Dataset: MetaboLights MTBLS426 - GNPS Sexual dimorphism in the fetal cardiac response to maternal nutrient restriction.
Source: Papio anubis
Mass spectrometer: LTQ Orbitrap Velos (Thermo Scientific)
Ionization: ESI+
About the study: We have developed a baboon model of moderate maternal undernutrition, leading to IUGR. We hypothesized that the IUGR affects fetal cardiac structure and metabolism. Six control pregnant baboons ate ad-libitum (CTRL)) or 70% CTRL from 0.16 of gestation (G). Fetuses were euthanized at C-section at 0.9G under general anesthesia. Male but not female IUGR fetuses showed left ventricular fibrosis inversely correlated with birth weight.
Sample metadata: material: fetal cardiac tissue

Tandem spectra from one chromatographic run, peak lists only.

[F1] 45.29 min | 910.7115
648.5727 11
649.6406 12
650.6057 40
651.6497 18
725.7598 100
791.6125 16
825.6964 9
826.6163 8
850.5729 9
892.5936 11

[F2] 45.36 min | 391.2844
71.0029 9
113.0529 23
148.9544 100
166.9383 22
261.0077 10
279.1335 73
373.4501 4

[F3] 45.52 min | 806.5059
152.0065 5
184.0731 17
207.9980 3
219.1741 4
241.1561 4
370.1733 21
588.3403 16
621.4843 1
665.5117 2
806.5068 100

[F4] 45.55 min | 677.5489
124.9997 2
184.0731 100
185.0767 30
186.0775 13

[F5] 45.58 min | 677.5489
184.0220 100
185.0192 37
186.0119 19
659.7039 20

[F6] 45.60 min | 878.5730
184.0732 33
234.8178 5
285.7791 5
338.2285 4
463.2220 11
509.2019 10
588.5531 5
695.4984 22
791.4606 100
793.4970 7

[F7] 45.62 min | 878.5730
596.4227 8
623.6443 16
693.7056 8
695.6513 8
791.5905 100
792.5919 18
818.6401 17
819.6741 31
846.6517 6
860.7357 11

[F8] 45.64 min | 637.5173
143.0616 7
185.1361 7
199.1458 6
327.3023 47
367.3051 8
477.4512 100
514.6093 54
561.5748 12
581.3134 71
619.5081 7

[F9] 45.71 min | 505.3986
307.3788 19
385.3974 45
386.3435 8
403.4909 12
431.4624 23
432.6803 37
447.4021 11
470.5439 20
473.6506 12
487.5258 100

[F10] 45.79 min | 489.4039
340.3619 4
377.2283 4
401.4716 9
428.5239 16
431.4475 100
433.2841 4
453.5425 6
471.5028 40
472.3886 4
481.0067 9

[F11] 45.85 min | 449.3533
85.0766 42
99.0538 30
141.0320 100
142.0474 77
143.0908 18
289.2041 41
290.1609 93
291.1207 95
308.1836 35
309.2256 38

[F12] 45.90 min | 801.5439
183.9839 100
185.0323 9
203.1192 6
219.1028 92
645.6792 5
741.6956 9
742.5465 11
782.6758 6
783.7314 37
784.7107 14
